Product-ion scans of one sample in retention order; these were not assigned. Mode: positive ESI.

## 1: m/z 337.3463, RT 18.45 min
m/z 56.9491(7516); 69.0520(5339); 71.0660(5343); 81.0721(10000); 85.0650(2848); 97.1360(4878); 109.0610(7634); 111.0690(2465); 121.1600(1911); 123.0710(5593); 137.0810(3716); 151.0690(2432); 221.0370(2402); 249.2060(1844); 277.0421(2302); 281.1731(6359); 319.0250(1998); 319.3320(2404)

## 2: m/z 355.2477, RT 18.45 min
m/z 56.9450(3025); 68.9881(815); 70.9761(1077); 73.0001(7725); 81.0340(813); 83.0290(969); 85.0171(1331); 91.0431(8118); 95.1010(1408); 108.9920(762); 111.0880(805); 123.1311(1022); 149.0260(797); 249.2430(1627); 267.1760(1379); 268.8960(2449); 285.0041(10000); 299.2770(757)

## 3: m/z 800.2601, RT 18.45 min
m/z 184.0190(2720); 556.8420(3744); 557.2520(4099); 569.7500(2713); 570.1620(4339); 584.0920(2944); 598.0450(5815); 612.0731(6077); 626.1151(7383); 640.1431(7879); 654.1940(6267); 655.0740(2773); 668.1331(5720); 682.2070(6903); 696.1951(10000); 710.1931(4487); 739.2780(5276); 768.3511(5114)

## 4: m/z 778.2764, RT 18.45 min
m/z 69.0561(2396); 73.9540(1152); 81.0031(764); 95.0530(1490); 97.0890(2490); 109.0581(1029); 111.0930(994); 123.0710(519); 126.1690(598); 140.0631(612); 168.1120(537); 184.0440(502); 212.2321(2003); 238.1530(998); 282.2210(1117); 490.0500(10000); 534.0160(1653); 672.2230(955)

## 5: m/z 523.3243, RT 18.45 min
m/z 86.0630(418); 104.1240(6030); 105.1011(1811); 184.1120(10000); 185.1001(2739); 365.2620(1346); 381.1560(541); 403.2890(761); 463.3921(6577); 467.1861(467); 505.3971(2528)

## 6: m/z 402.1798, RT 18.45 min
m/z 57.0201(796); 197.0730(1388); 215.0830(411); 225.0591(426); 291.0880(7817); 347.1490(10000)

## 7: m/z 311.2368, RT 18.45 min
m/z 57.0011(3424); 69.0050(1222); 73.0500(1597); 80.9970(891); 83.0441(1047); 91.0400(1956); 95.0050(798); 97.0851(1026); 109.0451(818); 111.0520(659); 199.1750(690); 221.0661(7906); 225.0910(4431); 227.0580(1510); 239.0600(10000); 255.1830(1601); 283.1420(1515); 293.1910(1893)

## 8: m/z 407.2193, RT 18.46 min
m/z 57.0070(663); 81.0270(902); 83.0931(778); 94.9570(666); 109.1430(664); 111.0720(457); 123.1410(650); 133.0501(435); 148.9880(461); 165.0701(554); 295.1530(1348); 351.3210(10000); 361.2870(747); 371.4550(417); 389.2541(6253)

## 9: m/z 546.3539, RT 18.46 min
m/z 86.1131(891); 89.0081(673); 104.0520(8184); 133.0701(687); 146.9450(721); 158.9081(1148); 164.9411(447); 184.0100(4851); 185.0500(430); 341.1851(537); 383.3230(521); 403.1831(1993); 409.3520(1003); 459.4210(1605); 487.3210(10000); 511.3071(487); 515.3290(1157); 528.4230(1317)

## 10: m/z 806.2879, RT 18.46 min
m/z 79.0930(1940); 81.0120(7109); 97.0821(2947); 109.0950(2698); 125.0970(3838); 129.0901(1440); 143.1420(1676); 184.0080(10000); 190.9541(1381); 195.0700(1429); 213.0090(1654); 251.1400(2330); 365.2450(1785); 534.2460(1548); 537.3880(2649); 752.1420(1447); 789.2440(7271); 789.6670(1678)

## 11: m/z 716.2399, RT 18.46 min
m/z 68.9980(1958); 70.9850(549); 74.0220(657); 111.1290(573); 119.0891(3552); 184.0470(424); 212.2570(2443); 238.1741(1456); 303.1880(411); 426.8020(562); 490.0570(10000); 534.0830(2761); 672.3020(477)

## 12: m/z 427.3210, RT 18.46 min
m/z 56.9680(1080); 71.0411(1522); 139.1210(3105); 185.1310(3010); 203.1320(10000); 371.2671(430); 427.3240(593)

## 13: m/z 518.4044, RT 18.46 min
m/z 104.1100(1152); 159.0661(10000); 265.2220(683); 381.3401(8623); 405.2400(631); 406.2291(906); 459.2990(1440); 462.3011(696)

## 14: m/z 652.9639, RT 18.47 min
m/z 355.0290(793); 357.9780(805); 385.7461(2532); 427.7760(2588); 442.9200(901); 469.8571(3384); 484.9501(2157); 512.0240(4517); 525.0220(1333); 525.3800(857); 526.7910(2896); 553.9280(4434); 554.3170(824); 554.7230(762); 581.2250(10000); 581.7620(2727); 585.9540(2510); 637.3721(6421)

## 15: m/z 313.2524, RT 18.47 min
m/z 56.9901(511); 91.0591(10000); 148.9881(4932)

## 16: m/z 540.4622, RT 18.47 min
m/z 123.1180(1631); 283.3101(1043); 340.3680(10000); 366.3780(400)

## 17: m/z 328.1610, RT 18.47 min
m/z 56.9541(815); 61.9670(10000); 71.0551(685); 81.1130(432); 95.1270(471); 221.0571(1320); 225.0380(639); 239.0341(1431); 310.3840(717); 311.3651(1906)

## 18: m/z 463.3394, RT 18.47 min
m/z 72.9550(1754); 91.1251(1704); 95.0461(472); 109.0801(601); 148.9910(796); 166.9200(604); 202.1170(574); 340.9831(703); 341.9821(1769); 343.9930(497); 359.0240(2869); 359.9991(10000); 389.2851(5402); 407.3420(781); 427.3320(593); 430.1080(3625); 445.3750(1169); 445.9060(961)

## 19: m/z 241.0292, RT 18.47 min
m/z 54.9630(4076); 56.9961(10000); 68.9000(6854); 71.0031(2760); 83.0540(6160); 85.0450(2847); 95.0220(3524); 97.0630(5443); 104.9840(4441); 107.1210(2691); 109.1310(2671); 111.1520(3359); 135.0810(2692); 157.0050(5866); 159.0020(2936); 185.1110(5598); 213.0501(3524); 223.0430(5736)

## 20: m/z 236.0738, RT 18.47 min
m/z 55.9730(743); 57.0471(3351); 57.9950(1191); 58.9871(579); 76.9860(870); 95.0670(4722); 96.0361(495); 104.1140(1563); 105.1230(885); 121.0730(539); 133.0971(703); 140.9700(5343); 179.1070(1008); 180.0791(2638); 219.1240(10000)

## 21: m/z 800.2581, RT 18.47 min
m/z 267.2250(10000); 310.2111(2134); 556.9380(2966); 558.0381(2366); 569.8650(1942); 570.8080(2251); 571.2440(2448); 599.2620(2079); 613.1080(2712); 613.4670(2223); 626.1270(2367); 641.1700(3137); 669.1200(3442); 683.0160(4448); 697.1791(5693); 740.4280(2507); 769.2320(4602); 783.2261(4343)

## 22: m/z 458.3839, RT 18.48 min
m/z 56.9851(787); 70.9931(479); 85.1061(534); 109.1050(983); 121.0470(617); 127.0880(5996); 153.0430(2500); 181.1010(5542); 185.1130(455); 199.0590(3210); 203.0721(3145); 308.3361(2113); 311.2290(461); 315.2151(609); 345.1431(649); 346.1140(1637); 401.2930(1820); 402.2921(10000)

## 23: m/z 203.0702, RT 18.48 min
m/z 54.9000(1038); 56.9881(979); 68.9280(1784); 81.0040(1568); 91.0061(961); 95.0730(1889); 105.0800(2275); 107.1110(1467); 108.9800(8846); 119.1570(2172); 121.1520(2332); 129.0741(1571); 133.0020(3429); 147.1150(2213); 157.0300(6510); 161.0701(10000); 175.0560(3016); 185.0361(9202)

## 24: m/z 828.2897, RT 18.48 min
m/z 102.0641(1487); 119.0640(961); 184.0611(6062); 253.0810(540); 307.2851(10000); 310.2020(600); 340.2310(579); 440.0520(562); 468.0231(620); 540.1531(881); 623.5480(736); 624.1041(593); 665.4781(920); 686.3250(589); 743.9870(540); 768.4060(832); 769.6080(726); 810.4620(642)

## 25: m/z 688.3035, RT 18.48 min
m/z 66.9530(422); 68.9530(863); 80.9741(903); 83.0540(1208); 97.0960(1292); 109.1070(1674); 125.1511(850); 184.0161(1058); 210.1271(1534); 227.0210(1315); 249.2170(903); 310.2851(10000); 311.3290(441); 360.9531(816); 397.0200(605); 415.0730(624); 483.4160(816); 653.5510(1469)

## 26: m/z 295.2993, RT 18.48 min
m/z 56.9100(1172); 73.0360(2144); 91.0380(2308); 221.1501(409); 225.0531(10000); 227.0060(1461)

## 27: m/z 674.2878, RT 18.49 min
m/z 82.9880(523); 94.9880(880); 97.1240(724); 109.1081(679); 111.1060(439); 184.0530(1824); 249.2450(433); 267.2110(632); 310.2550(10000); 310.7320(417); 490.0930(706); 508.0161(473); 550.0251(969)

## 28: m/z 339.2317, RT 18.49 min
m/z 56.9790(3592); 66.9650(731); 69.0510(2295); 81.0140(1129); 83.0830(2145); 85.1150(1411); 95.1020(1740); 97.0611(2461); 99.0320(609); 109.0610(1272); 111.1121(1211); 121.0750(1170); 133.1610(750); 135.0800(800); 149.1801(835); 175.1381(708); 283.0861(10000); 321.2420(789)

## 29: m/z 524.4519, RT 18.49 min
m/z 86.0871(568); 89.0991(891); 104.1131(7051); 133.0240(654); 184.0291(10000); 506.4430(1699)

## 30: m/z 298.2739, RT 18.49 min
m/z 56.9830(8001); 58.0450(1877); 69.0260(4923); 70.0610(1870); 70.9740(2605); 73.0791(2170); 81.0830(1934); 83.0470(4516); 94.9550(3468); 97.0780(3166); 99.1250(1936); 225.0330(1957); 226.1470(5072); 227.0190(5086); 228.1000(10000); 280.1521(4590); 281.9630(3051); 283.9510(3420)

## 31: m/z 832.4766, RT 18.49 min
m/z 80.9570(1172); 100.0340(6475); 124.1430(3230); 138.1040(4556); 149.0830(1366); 184.0500(6411); 221.1101(1471); 225.0340(1816); 239.1341(2866); 254.1001(1868); 285.0340(1298); 299.1640(6030); 314.1310(7549); 355.1111(10000); 358.1490(3140); 359.0100(2512); 415.0511(1350); 649.4150(1497)

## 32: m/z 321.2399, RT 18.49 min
m/z 55.0191(2609); 56.9531(5679); 66.9910(2475); 69.0911(3327); 70.9881(2461); 81.0360(5259); 83.0670(3498); 85.0021(3585); 95.0200(7265); 99.0300(10000); 107.1220(3448); 109.0660(5094); 121.0470(2823); 123.0710(5850); 149.0060(3217); 261.2220(2377); 265.0040(9160); 303.2910(6418)

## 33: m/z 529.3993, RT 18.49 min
m/z 184.1230(10000); 511.4090(1838)

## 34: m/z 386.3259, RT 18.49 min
m/z 73.0340(2723); 74.0710(2731); 91.1130(2566); 97.1050(1559); 148.9741(2639); 150.0650(1350); 167.0600(1879); 221.0431(3197); 222.0390(5483); 225.0461(7803); 226.0320(10000); 227.0040(2384); 228.0170(1314); 239.0611(2556); 240.0320(5591); 296.0840(2337); 300.0650(3581); 330.1900(2803)

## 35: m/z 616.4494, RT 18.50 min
m/z 85.0981(3879); 123.0830(3600); 142.1010(1580); 184.0100(1461); 202.1341(4409); 216.1010(5427); 284.0740(1422); 285.2801(3979); 392.2550(1737); 403.2630(5432); 433.2420(1472); 441.2440(4443); 453.3690(1721); 459.3550(10000); 478.4641(1499); 497.2681(1756); 515.3431(9966); 545.0300(2767)

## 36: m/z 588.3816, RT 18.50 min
m/z 74.0321(4419); 184.1560(495); 347.0081(491); 403.2271(7412); 441.2470(1696); 459.2500(10000); 497.3291(677); 515.4180(8052)

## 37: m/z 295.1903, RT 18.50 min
m/z 56.9641(957); 73.0120(2118); 91.0191(2273); 225.0811(10000); 226.9641(1560); 228.9371(480)

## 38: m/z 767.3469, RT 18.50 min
m/z 184.0231(711); 314.3260(10000); 750.3400(2668)

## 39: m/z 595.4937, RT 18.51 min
m/z 81.0251(2462); 82.9050(2492); 111.1480(2553); 137.0851(2815); 139.0190(2958); 183.9561(3686); 184.9690(2584); 211.0640(2256); 213.0970(2825); 279.2020(3100); 293.2671(2259); 295.1840(3411); 391.3551(2191); 435.4020(3014); 483.2440(2357); 535.4170(2590); 559.4760(10000); 577.4000(3529)

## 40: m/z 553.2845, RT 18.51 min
m/z 183.9440(1475); 220.8750(1374); 221.1870(1489); 222.0571(1986); 223.0790(1214); 224.0481(1288); 226.0361(1180); 226.9210(1235); 239.1370(3528); 240.0950(2788); 241.0571(1924); 242.0010(1316); 356.9650(1903); 372.1971(1430); 384.7400(10000); 426.8000(5059); 468.7240(1688); 497.1980(1281)

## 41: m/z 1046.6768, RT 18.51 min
m/z 184.0771(657); 303.0480(561); 337.6510(771); 347.1631(1221); 387.8280(568); 403.2600(3398); 459.2281(5249); 515.3350(10000); 515.7190(1631); 554.5000(550); 576.8320(648); 683.4230(576); 702.6360(599); 707.1330(864); 806.6990(628); 862.2411(688); 891.7890(571); 988.9880(1040)

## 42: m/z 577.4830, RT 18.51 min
m/z 69.0840(1620); 70.9640(2596); 95.0061(2541); 97.0580(1959); 109.0480(1864); 113.1131(1582); 121.0300(3432); 123.0000(1629); 135.1110(1611); 160.9340(1727); 203.0330(2459); 277.2721(2410); 279.1641(4512); 391.3570(3023); 427.4930(1726); 541.5270(5968); 559.4841(10000); 559.9321(3693)

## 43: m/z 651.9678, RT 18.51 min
m/z 355.7730(1237); 356.0860(614); 383.9380(900); 398.9590(751); 399.6740(1637); 425.8541(2856); 439.8501(656); 440.8231(2184); 456.7440(691); 468.0120(2408); 482.7891(1572); 484.0750(997); 509.9901(3704); 513.6671(528); 524.9150(2649); 551.9940(10000); 584.1580(823); 634.3511(569)

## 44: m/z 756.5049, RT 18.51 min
m/z 111.0490(463); 119.0501(10000); 120.0741(2429); 129.0090(408); 133.1010(1409); 134.0831(450)

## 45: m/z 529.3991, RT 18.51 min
m/z 104.0900(7983); 105.0750(1914); 184.1461(10000); 185.0390(2974); 369.3380(479); 474.3200(475); 512.4240(2316)

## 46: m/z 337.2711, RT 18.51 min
m/z 56.9001(9771); 69.0760(4929); 81.0460(5355); 83.0400(6859); 84.9800(3465); 95.1090(7869); 97.0841(5225); 99.1380(4053); 109.1360(6077); 111.0710(2569); 123.1330(5994); 137.1140(4242); 160.9450(3358); 221.0531(3599); 239.2030(2407); 249.1671(5130); 281.1190(10000); 319.3260(6429)

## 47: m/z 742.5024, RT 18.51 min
m/z 184.0611(10000); 185.0051(1317)

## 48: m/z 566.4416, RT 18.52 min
m/z 102.0981(447); 104.0670(481); 123.1411(1327); 184.1371(432); 309.2650(851); 366.3930(10000); 392.4070(422)

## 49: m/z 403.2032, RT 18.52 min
m/z 57.0391(883); 197.0421(1620); 215.0350(500); 291.1211(7500); 347.1411(10000)

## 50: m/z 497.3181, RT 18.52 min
m/z 81.0860(497); 104.1380(5063); 105.0520(1819); 123.0841(766); 184.0940(6182); 185.0461(2874); 186.0760(2454); 202.1650(825); 311.2981(508); 346.1160(937); 368.3450(1360); 385.4460(594); 386.2151(973); 398.2010(672); 441.2521(1814); 442.3290(10000); 445.3000(682); 480.3730(1748)

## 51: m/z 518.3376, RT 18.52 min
m/z 159.0721(10000); 265.1631(868); 381.3330(9556); 405.2310(427); 459.2791(1885); 462.1981(596)

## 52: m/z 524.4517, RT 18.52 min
m/z 86.0520(481); 89.0571(967); 104.0971(7349); 105.0690(1827); 133.0600(725); 184.0970(10000); 185.0941(2778); 507.3750(2343); 508.4630(554)

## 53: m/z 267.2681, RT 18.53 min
m/z 56.9590(10000); 69.0611(3791); 71.0370(3844); 83.0431(3697); 84.9820(2536); 95.0750(5991); 99.0150(3092); 109.0170(3771); 119.1230(2359); 121.1201(2137); 123.1410(2857); 133.0400(1960); 137.1600(1987); 149.1180(2254); 165.0770(1801); 211.2231(2391); 225.1690(2425); 249.1340(2198)

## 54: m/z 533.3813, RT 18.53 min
m/z 109.0710(1081); 148.9790(3097); 167.0580(1487); 195.0240(2894); 221.0540(5236); 225.0421(3998); 239.0130(6769); 251.0641(998); 299.0010(2207); 339.2280(1394); 354.9241(884); 403.2910(3836); 404.1050(5380); 459.1871(2152); 460.2990(10000); 477.2960(819); 515.4150(1830); 516.2930(8384)

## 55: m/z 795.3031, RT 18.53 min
m/z 68.9940(4219); 81.0330(3456); 83.0380(4369); 95.1260(2869); 97.0290(4166); 109.0220(3139); 111.0740(2967); 168.1040(2910); 183.9930(8388); 226.1701(3391); 252.1850(8586); 254.1200(3204); 328.1980(3102); 368.4320(3484); 465.8491(3425); 489.9070(10000); 490.2170(9101); 612.3360(2886)

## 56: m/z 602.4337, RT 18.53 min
m/z 88.1200(4946); 98.0731(682); 102.0880(1791); 164.0330(1024); 329.0200(1138); 403.2161(872); 439.3200(1687); 444.3391(2317); 455.2570(721); 459.1371(1581); 461.4590(701); 469.2900(790); 483.3221(778); 515.3171(691); 584.4350(777); 584.8331(765); 585.5941(803); 602.4260(10000)

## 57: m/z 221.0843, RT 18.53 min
m/z 56.9191(633); 73.0270(2043); 74.9720(800); 81.0100(402); 90.9400(1960); 95.0891(453); 109.0751(464); 121.0780(522); 149.0181(10000); 162.9900(403); 177.0491(454); 181.0870(546); 208.9671(965)

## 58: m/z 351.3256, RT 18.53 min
m/z 56.9200(7975); 70.9731(4763); 81.0510(4881); 82.9841(7400); 85.0900(3292); 97.0640(5501); 101.0270(8739); 109.0771(4143); 123.1110(6372); 133.1021(2387); 135.1170(2602); 137.1080(3246); 149.1140(2405); 162.9931(3351); 193.0421(4930); 202.1361(3928); 291.1561(2628); 295.2420(10000)

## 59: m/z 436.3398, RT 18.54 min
m/z 80.9620(4795); 94.0520(2542); 95.0690(1060); 136.0311(1459); 149.9640(1819); 164.1530(1846); 177.9540(1290); 192.0601(1112); 195.1310(1440); 196.1310(2484); 197.0221(1508); 206.0370(1968); 220.1800(1118); 234.1640(1448); 249.2200(2585); 278.2170(10000); 294.2061(2622); 418.2081(1083)

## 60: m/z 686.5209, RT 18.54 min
m/z 81.0810(404); 94.9831(538); 175.0201(492); 184.0880(583); 265.3300(480); 327.2740(5703); 360.9531(533); 381.3510(10000); 549.4531(6831); 571.5750(2285)

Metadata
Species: Homo sapiens
MS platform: Orbitrap Eclipse
Preparation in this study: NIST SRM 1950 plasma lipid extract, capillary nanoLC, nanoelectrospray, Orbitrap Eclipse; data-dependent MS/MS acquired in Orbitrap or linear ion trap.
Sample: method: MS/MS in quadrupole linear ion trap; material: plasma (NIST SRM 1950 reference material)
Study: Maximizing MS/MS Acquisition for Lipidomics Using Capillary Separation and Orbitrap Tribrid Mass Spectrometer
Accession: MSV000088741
